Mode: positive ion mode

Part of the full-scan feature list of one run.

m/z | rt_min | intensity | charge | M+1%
626.279 | 9.67 | 3.3e4 | - | -
579.259 | 9.67 | 3.0e4 | - | -
434.202 | 9.70 | 7.7e4 | - | -
579.526 | 9.70 | 3.7e4 | - | -
427.378 | 9.70 | 3.2e4 | - | -
272.185 | 9.70 | 3.0e4 | - | -
125.096 | 9.70 | 2.9e4 | - | -
193.159 | 9.74 | 7.1e4 | - | -
175.148 | 9.74 | 6.4e4 | - | -
211.169 | 9.77 | 5.5e4 | - | -
235.183 | 9.77 | 4.2e4 | - | -
193.143 | 9.77 | 3.7e4 | - | -
154.990 | 9.77 | 3.1e4 | - | -
343.279 | 9.77 | 3.0e4 | - | -
324.196 | 9.80 | 7.9e4 | - | -
197.902 | 9.80 | 4.4e4 | - | -
159.025 | 9.80 | 3.3e4 | - | -
141.091 | 9.80 | 3.2e4 | - | -
227.164 | 9.80 | 3.2e4 | - | -
246.152 | 9.83 | 3.6e5 | 1 | 13
295.274 | 9.83 | 1.2e5 | - | -
191.164 | 9.83 | 9.5e4 | - | -
562.322 | 9.83 | 5.8e4 | - | -
235.175 | 9.83 | 3.0e4 | - | -
113.132 | 9.86 | 7.0e4 | - | -
139.112 | 9.86 | 3.0e4 | - | -
165.127 | 9.86 | 2.9e4 | - | -
834.407 | 9.90 | 3.9e4 | - | -
318.191 | 9.90 | 2.9e4 | - | -
126.055 | 9.96 | 9.4e4 | - | -
112.018 | 9.96 | 6.3e4 | - | -
1008.538 | 9.96 | 4.0e4 | - | -
725.447 | 9.96 | 3.7e4 | - | -
579.154 | 9.96 | 3.7e4 | - | -
579.108 | 9.96 | 3.1e4 | - | -
188.858 | 9.96 | 2.9e4 | - | -
266.172 | 9.99 | 1.4e5 | - | -
401.337 | 9.99 | 1.0e5 | 1 | 25
289.248 | 9.99 | 9.8e4 | - | -
544.311 | 9.99 | 3.8e4 | - | -
111.020 | 10.02 | 1.2e5 | - | -
579.020 | 10.02 | 3.6e4 | - | -
578.960 | 10.02 | 3.2e4 | - | -
579.032 | 10.02 | 3.1e4 | - | -
235.186 | 10.02 | 3.1e4 | - | -
235.176 | 10.02 | 2.9e4 | - | -
722.396 | 10.02 | 2.9e4 | - | -
214.180 | 10.05 | 2.9e5 | - | -
1119.727 | 10.05 | 7.3e4 | - | -
172.152 | 10.05 | 3.9e4 | - | -
122.964 | 10.08 | 4.8e4 | - | -
197.904 | 10.08 | 4.4e4 | - | -
172.956 | 10.08 | 3.7e4 | - | -
113.964 | 10.11 | 9.1e4 | - | -
473.341 | 10.11 | 7.0e4 | 1 | 33
460.327 | 10.11 | 5.7e4 | - | -
214.180 | 10.14 | 3.9e5 | 1 | 15
184.985 | 10.14 | 2.9e4 | - | -
546.613 | 10.14 | 2.9e4 | - | -
232.190 | 10.18 | 3.7e5 | - | -
182.985 | 10.18 | 1.3e5 | - | -
818.914 | 10.18 | 1.2e5 | - | -
150.020 | 10.21 | 4.7e4 | - | -
304.175 | 10.21 | 3.0e4 | - | -
810.916 | 10.24 | 3.9e5 | - | -
200.237 | 10.24 | 1.7e5 | - | -
197.908 | 10.24 | 3.0e4 | - | -
205.143 | 10.27 | 2.0e5 | - | -
110.020 | 10.27 | 1.3e5 | - | -
222.170 | 10.27 | 5.0e4 | - | -
288.253 | 10.31 | 2.3e5 | 1 | 18
143.034 | 10.34 | 4.9e4 | - | -
778.404 | 10.34 | 4.0e4 | 1 | 32
778.368 | 10.34 | 3.5e4 | - | -
673.384 | 10.37 | 2.7e5 | 1 | 32
811.418 | 10.37 | 1.9e5 | - | -
818.412 | 10.37 | 1.5e5 | - | -
128.070 | 10.37 | 1.3e5 | - | -
392.287 | 10.37 | 6.3e4 | - | -
199.029 | 10.37 | 5.9e4 | - | -
337.195 | 10.37 | 5.1e4 | - | -
282.021 | 10.37 | 4.4e4 | - | -
197.906 | 10.37 | 4.4e4 | - | -
111.044 | 10.37 | 3.4e4 | - | -
169.086 | 10.37 | 3.2e4 | - | -
289.237 | 10.37 | 3.2e4 | - | -
110.060 | 10.37 | 3.1e4 | - | -
118.086 | 10.40 | 1.0e5 | - | -
151.039 | 10.40 | 3.2e4 | - | -
579.148 | 10.40 | 3.1e4 | - | -
214.253 | 10.44 | 1.8e5 | - | -
579.120 | 10.44 | 3.1e4 | - | -
746.378 | 10.50 | 6.0e4 | 1 | 39
228.268 | 10.53 | 4.4e4 | - | -
195.087 | 10.56 | 3.1e5 | - | -
199.180 | 10.56 | 2.8e5 | 1 | 12
230.248 | 10.56 | 2.3e5 | - | -
623.342 | 10.56 | 9.2e4 | 1 | 39
579.176 | 10.59 | 3.0e4 | - | -
197.908 | 10.66 | 3.9e4 | - | -
469.309 | 10.69 | 4.7e5 | 1 | 21
258.206 | 10.69 | 9.5e4 | - | -
546.278 | 10.69 | 4.4e4 | - | -
579.218 | 10.69 | 3.4e4 | - | -
299.305 | 10.72 | 3.4e5 | - | -
487.320 | 10.72 | 3.1e5 | 1 | 26
102.034 | 10.72 | 6.0e4 | - | -
226.180 | 10.72 | 3.0e4 | - | -
251.185 | 10.75 | 3.3e4 | - | -
260.222 | 10.79 | 7.0e4 | - | -
256.081 | 10.79 | 5.8e4 | - | -
199.133 | 10.79 | 3.2e4 | - | -
864.478 | 10.79 | 3.0e4 | - | -
536.267 | 10.82 | 9.0e4 | - | -
235.184 | 10.82 | 4.5e4 | - | -
579.355 | 10.82 | 3.3e4 | - | -
223.063 | 10.88 | 1.3e5 | - | -
349.321 | 10.88 | 3.8e4 | - | -
708.416 | 10.88 | 3.6e4 | 1 | 49
656.364 | 10.91 | 6.6e4 | - | -
621.327 | 10.91 | 5.5e4 | - | -
579.091 | 10.91 | 3.7e4 | - | -
271.188 | 10.94 | 3.1e5 | 1 | 15
173.153 | 10.94 | 1.7e5 | - | -
294.263 | 10.94 | 1.6e5 | 1 | 19
280.248 | 10.94 | 5.7e4 | - | -
291.195 | 10.97 | 1.0e5 | - | -
193.158 | 10.97 | 6.0e4 | - | -
115.112 | 10.97 | 5.9e4 | - | -
272.201 | 10.97 | 5.1e4 | - | -
250.177 | 10.99 | 1.8e5 | 1 | 14
273.253 | 10.99 | 1.6e5 | 1 | 14
211.169 | 10.99 | 7.3e4 | - | -
455.384 | 10.99 | 4.6e4 | - | -
175.148 | 10.99 | 4.5e4 | - | -
439.277 | 10.99 | 3.7e4 | - | -
158.154 | 11.02 | 1.2e5 | - | -
387.180 | 11.02 | 4.9e4 | - | -
259.238 | 11.02 | 4.3e4 | - | -
325.321 | 11.05 | 1.8e5 | 1 | 24
242.284 | 11.05 | 4.7e4 | - | -
255.159 | 11.05 | 4.0e4 | - | -
307.217 | 11.05 | 2.9e4 | - | -
570.357 | 11.08 | 3.0e4 | - | -
579.295 | 11.08 | 2.9e4 | - | -
197.910 | 11.11 | 4.5e4 | - | -
579.037 | 11.11 | 3.7e4 | - | -
579.021 | 11.11 | 2.9e4 | - | -
268.104 | 11.18 | 4.0e4 | - | -
316.284 | 11.21 | 1.5e5 | - | -
240.196 | 11.21 | 6.0e4 | - | -
236.091 | 11.24 | 4.3e4 | - | -
212.091 | 11.28 | 5.6e4 | - | -
610.284 | 11.31 | 2.9e5 | - | -
351.337 | 11.31 | 1.9e5 | 1 | 25
272.222 | 11.34 | 1.4e5 | - | -
192.061 | 11.34 | 4.1e4 | - | -
244.190 | 11.34 | 3.7e4 | - | -
254.211 | 11.37 | 3.5e4 | - | -
505.164 | 11.39 | 2.9e5 | 1 | 34
325.321 | 11.39 | 6.4e4 | - | -
579.164 | 11.39 | 4.0e4 | - | -
188.871 | 11.39 | 3.4e4 | - | -
579.303 | 11.39 | 3.3e4 | - | -
471.266 | 11.42 | 1.5e5 | 1 | 31
302.305 | 11.42 | 6.0e4 | - | -
594.218 | 11.42 | 4.9e4 | - | -
596.215 | 11.42 | 3.4e4 | - | -
188.859 | 11.42 | 3.3e4 | - | -
579.287 | 11.42 | 3.2e4 | - | -
579.184 | 11.42 | 3.1e4 | - | -
188.875 | 11.42 | 3.0e4 | - | -
188.879 | 11.42 | 3.0e4 | - | -
188.842 | 11.42 | 2.9e4 | - | -
762.211 | 11.44 | 2.9e5 | 1 | 47
165.076 | 11.44 | 1.9e5 | - | -
105.070 | 11.44 | 1.8e5 | - | -
285.133 | 11.44 | 1.3e5 | - | -
369.169 | 11.44 | 1.3e5 | - | -
267.122 | 11.44 | 1.1e5 | - | -
281.102 | 11.44 | 1.1e5 | - | -
474.248 | 11.44 | 1.1e5 | 1 | 22
605.360 | 11.44 | 9.9e4 | - | -
121.065 | 11.44 | 8.7e4 | - | -
811.309 | 11.44 | 8.4e4 | 1 | 43
241.566 | 11.44 | 6.5e4 | - | -
795.335 | 11.44 | 6.4e4 | - | -
233.580 | 11.44 | 6.1e4 | - | -
488.264 | 11.44 | 5.1e4 | - | -
221.053 | 11.44 | 5.0e4 | - | -
471.249 | 11.44 | 4.4e4 | - | -
147.065 | 11.44 | 3.4e4 | - | -
621.353 | 11.44 | 3.3e4 | - | -
579.342 | 11.44 | 2.8e4 | - | -
418.222 | 11.47 | 3.9e5 | 1 | 22
409.162 | 11.47 | 3.0e5 | 1 | 21
102.055 | 11.47 | 2.7e5 | 1 | 7
425.136 | 11.47 | 1.5e5 | 1 | 25
766.204 | 11.47 | 8.7e4 | 1 | 49
476.228 | 11.47 | 4.2e4 | - | -
518.275 | 11.47 | 4.1e4 | - | -
404.196 | 11.47 | 3.3e4 | - | -
995.454 | 11.47 | 3.3e4 | - | -
264.217 | 11.47 | 3.1e4 | - | -
247.190 | 11.47 | 3.0e4 | - | -
490.243 | 11.49 | 6.1e4 | - | -
579.319 | 11.49 | 3.8e4 | - | -
514.243 | 11.49 | 3.5e4 | 1 | 35
327.337 | 11.58 | 3.3e5 | - | -
424.230 | 11.62 | 3.0e4 | - | -
579.279 | 11.65 | 4.0e4 | - | -
579.175 | 11.65 | 3.4e4 | - | -
282.221 | 11.65 | 3.1e4 | - | -
172.169 | 11.68 | 8.3e4 | - | -
1032.531 | 11.68 | 4.0e4 | 1 | 53
197.904 | 11.68 | 3.7e4 | - | -
510.273 | 11.68 | 3.5e4 | - | -
177.054 | 11.71 | 3.7e4 | - | -
132.003 | 11.75 | 7.7e4 | - | -
223.096 | 11.75 | 5.2e4 | - | -
218.081 | 11.75 | 4.4e4 | - | -
102.128 | 11.75 | 3.3e4 | - | -
242.211 | 11.78 | 8.1e4 | 1 | 14
192.061 | 11.78 | 4.3e4 | - | -
284.018 | 11.78 | 3.8e4 | - | -
197.900 | 11.78 | 3.6e4 | - | -
408.235 | 11.78 | 3.3e4 | - | -
258.206 | 11.78 | 3.0e4 | - | -
230.102 | 11.81 | 8.4e4 | - | -
124.015 | 11.81 | 4.7e4 | - | -
353.352 | 11.81 | 4.6e4 | - | -
195.087 | 11.84 | 2.4e5 | - | -
476.277 | 11.91 | 1.7e5 | 1 | 21
1101.696 | 11.91 | 7.0e4 | - | -
254.211 | 11.97 | 4.4e4 | - | -
378.044 | 11.97 | 3.2e4 | - | -
846.467 | 12.00 | 4.5e4 | 1 | 34
255.195 | 12.00 | 2.9e4 | - | -
235.185 | 12.04 | 5.3e4 | - | -
498.273 | 12.04 | 4.6e4 | 2 | 66
511.281 | 12.04 | 4.0e4 | - | -
416.233 | 12.04 | 3.3e4 | - | -
100.076 | 12.07 | 8.7e4 | - | -
344.316 | 12.07 | 6.7e4 | - | -
692.422 | 12.07 | 4.0e4 | 1 | 26
518.324 | 12.10 | 3.2e5 | 1 | 31
468.262 | 12.10 | 8.7e4 | 2 | 55
122.096 | 12.10 | 4.5e4 | - | -
1016.537 | 12.10 | 3.0e4 | 1 | 78
274.092 | 12.10 | 3.0e4 | - | -
607.347 | 12.13 | 4.0e4 | - | -
275.200 | 12.13 | 3.8e4 | - | -
197.900 | 12.13 | 3.7e4 | - | -
377.041 | 12.17 | 3.3e5 | - | -
150.014 | 12.17 | 4.1e4 | - | -
155.106 | 12.17 | 3.5e4 | - | -
986.536 | 12.17 | 3.5e4 | - | -
173.030 | 12.20 | 3.8e4 | - | -
235.175 | 12.23 | 3.6e4 | - | -
129.127 | 12.26 | 7.4e4 | - | -
660.395 | 12.26 | 5.7e4 | 1 | 31
217.180 | 12.29 | 5.4e4 | - | -
111.117 | 12.29 | 5.2e4 | - | -
199.169 | 12.29 | 4.0e4 | - | -
446.253 | 12.33 | 3.0e5 | 1 | 25
790.242 | 12.33 | 2.9e5 | 1 | 40
437.193 | 12.33 | 1.4e5 | 1 | 26
453.167 | 12.33 | 7.8e4 | - | -
502.280 | 12.33 | 7.1e4 | 1 | 30
794.235 | 12.33 | 7.0e4 | 1 | 41
119.085 | 12.33 | 5.5e4 | - | -
704.413 | 12.33 | 4.1e4 | - | -
299.149 | 12.33 | 3.6e4 | - | -
579.155 | 12.33 | 3.1e4 | - | -
165.076 | 12.33 | 3.0e4 | - | -
579.059 | 12.33 | 2.9e4 | - | -
579.112 | 12.42 | 3.2e4 | - | -
513.278 | 12.42 | 3.1e4 | 2 | 45
310.235 | 12.42 | 3.0e4 | - | -
468.754 | 12.45 | 6.2e4 | 2 | 54
405.241 | 12.45 | 3.0e4 | - | -
295.226 | 12.48 | 3.4e4 | - | -
690.434 | 12.51 | 4.5e4 | - | -
579.051 | 12.51 | 2.9e4 | - | -
256.227 | 12.55 | 1.5e5 | 1 | 17
649.358 | 12.55 | 7.6e4 | - | -
684.395 | 12.55 | 6.6e4 | - | -
746.460 | 12.55 | 5.5e4 | - | -
206.154 | 12.55 | 3.6e4 | - | -
309.129 | 12.55 | 3.3e4 | - | -
199.169 | 12.58 | 5.8e4 | - | -
217.180 | 12.58 | 5.7e4 | - | -
111.117 | 12.58 | 4.5e4 | - | -
379.038 | 12.64 | 2.9e5 | - | -
343.266 | 12.64 | 5.2e4 | - | -
332.279 | 12.64 | 4.8e4 | - | -
358.368 | 12.68 | 1.2e5 | 1 | 23
314.341 | 12.71 | 5.9e4 | - | -
244.227 | 12.71 | 3.9e4 | - | -
268.227 | 12.71 | 3.3e4 | - | -
102.055 | 12.77 | 2.3e5 | - | -
374.363 | 12.77 | 1.7e5 | 1 | 20
131.053 | 12.77 | 4.5e4 | - | -
346.093 | 12.77 | 3.3e4 | - | -
579.019 | 12.77 | 3.0e4 | - | -
642.384 | 12.81 | 3.3e4 | - | -
688.418 | 12.81 | 3.2e4 | - | -
278.248 | 12.84 | 9.1e4 | - | -
625.358 | 12.84 | 6.8e4 | 1 | 39
352.321 | 12.84 | 4.9e4 | - | -
304.190 | 12.87 | 3.4e4 | - | -
102.088 | 12.87 | 3.0e4 | - | -
521.343 | 12.90 | 2.2e5 | - | -
213.148 | 12.90 | 7.0e4 | - | -
286.180 | 12.90 | 6.0e4 | - | -
353.268 | 12.94 | 3.2e4 | - | -
811.919 | 13.00 | 6.8e4 | - | -
264.051 | 13.00 | 5.8e4 | - | -
770.468 | 13.00 | 3.4e4 | - | -
170.096 | 13.00 | 3.2e4 | - | -
381.035 | 13.03 | 1.0e5 | - | -
223.063 | 13.03 | 5.3e4 | - | -
297.082 | 13.03 | 4.4e4 | - | -
540.612 | 13.07 | 1.1e5 | - | -
197.893 | 13.07 | 3.8e4 | - | -
309.129 | 13.07 | 3.4e4 | - | -
235.169 | 13.07 | 2.9e4 | - | -
454.292 | 13.13 | 2.3e5 | 1 | 25
311.994 | 13.13 | 6.2e4 | - | -
219.195 | 13.13 | 3.4e4 | - | -
744.444 | 13.16 | 5.1e4 | 1 | 39
1102.700 | 13.16 | 4.9e4 | - | -
130.526 | 13.16 | 3.8e4 | - | -
378.045 | 13.16 | 3.3e4 | - | -
368.316 | 13.20 | 3.3e4 | - | -
433.258 | 13.26 | 8.4e4 | 1 | 31
351.253 | 13.29 | 4.2e4 | - | -
382.029 | 13.32 | 7.1e4 | - | -
286.237 | 13.36 | 5.2e4 | - | -
450.285 | 13.36 | 5.2e4 | - | -
200.201 | 13.39 | 1.9e5 | 1 | 11
350.305 | 13.39 | 7.8e4 | - | -
730.465 | 13.39 | 5.2e4 | 1 | 34
235.176 | 13.39 | 4.2e4 | - | -
235.174 | 13.39 | 4.1e4 | - | -
237.187 | 13.42 | 3.3e4 | - | -
280.263 | 13.49 | 2.3e5 | 1 | 21
522.355 | 13.55 | 9.0e4 | 1 | 27
255.232 | 13.55 | 3.3e4 | - | -
522.282 | 13.65 | 4.0e4 | 1 | 31
293.211 | 13.68 | 7.2e4 | - | -
768.453 | 13.68 | 3.1e4 | - | -
368.316 | 13.72 | 1.7e5 | 1 | 21
350.305 | 13.72 | 4.7e4 | - | -
728.450 | 13.72 | 4.0e4 | 1 | 57
572.437 | 13.72 | 4.0e4 | - | -
528.410 | 13.78 | 4.8e4 | - | -
484.384 | 13.81 | 5.9e4 | - | -
279.232 | 13.81 | 3.2e4 | - | -
440.358 | 13.84 | 5.8e4 | - | -
309.004 | 13.84 | 3.1e4 | - | -
396.332 | 13.88 | 4.9e4 | - | -
235.176 | 13.88 | 3.6e4 | - | -
308.279 | 13.91 | 1.2e5 | 1 | 14
291.253 | 13.91 | 1.1e5 | - | -
327.078 | 13.91 | 5.7e4 | - | -
754.474 | 13.91 | 4.4e4 | - | -
719.436 | 13.91 | 4.3e4 | - | -
335.279 | 13.91 | 4.3e4 | - | -
336.311 | 13.91 | 3.6e4 | - | -
338.266 | 13.91 | 3.4e4 | - | -
296.258 | 13.94 | 1.6e5 | 1 | 15
237.087 | 13.94 | 7.4e4 | - | -
352.305 | 13.94 | 6.3e4 | - | -
247.226 | 13.97 | 4.4e4 | - | -
384.310 | 14.07 | 3.3e4 | - | -
235.169 | 14.10 | 6.4e4 | - | -
366.300 | 14.10 | 4.0e4 | - | -
705.421 | 14.10 | 3.2e4 | 1 | 33
249.185 | 14.17 | 5.9e4 | - | -
844.534 | 14.17 | 3.0e4 | 1 | 48
372.347 | 14.20 | 6.3e4 | - | -
717.421 | 14.20 | 3.6e4 | - | -
752.458 | 14.20 | 3.2e4 | - | -
402.321 | 14.20 | 3.1e4 | - | -
295.226 | 14.23 | 1.6e5 | 1 | 18
586.452 | 14.23 | 3.6e4 | - | -
277.216 | 14.23 | 2.9e4 | - | -
542.426 | 14.26 | 4.2e4 | 1 | 39
498.400 | 14.33 | 3.9e4 | 1 | 37
454.374 | 14.36 | 3.8e4 | - | -
104.107 | 14.36 | 3.6e4 | - | -
235.176 | 14.36 | 3.2e4 | - | -
410.347 | 14.43 | 3.1e4 | - | -
370.331 | 14.46 | 9.4e4 | 1 | 29
348.289 | 14.46 | 5.2e4 | - | -
372.347 | 14.49 | 1.2e5 | 1 | 23
540.946 | 14.49 | 9.5e4 | - | -
341.093 | 14.49 | 3.3e4 | - | -
400.305 | 14.53 | 9.1e4 | 1 | 28
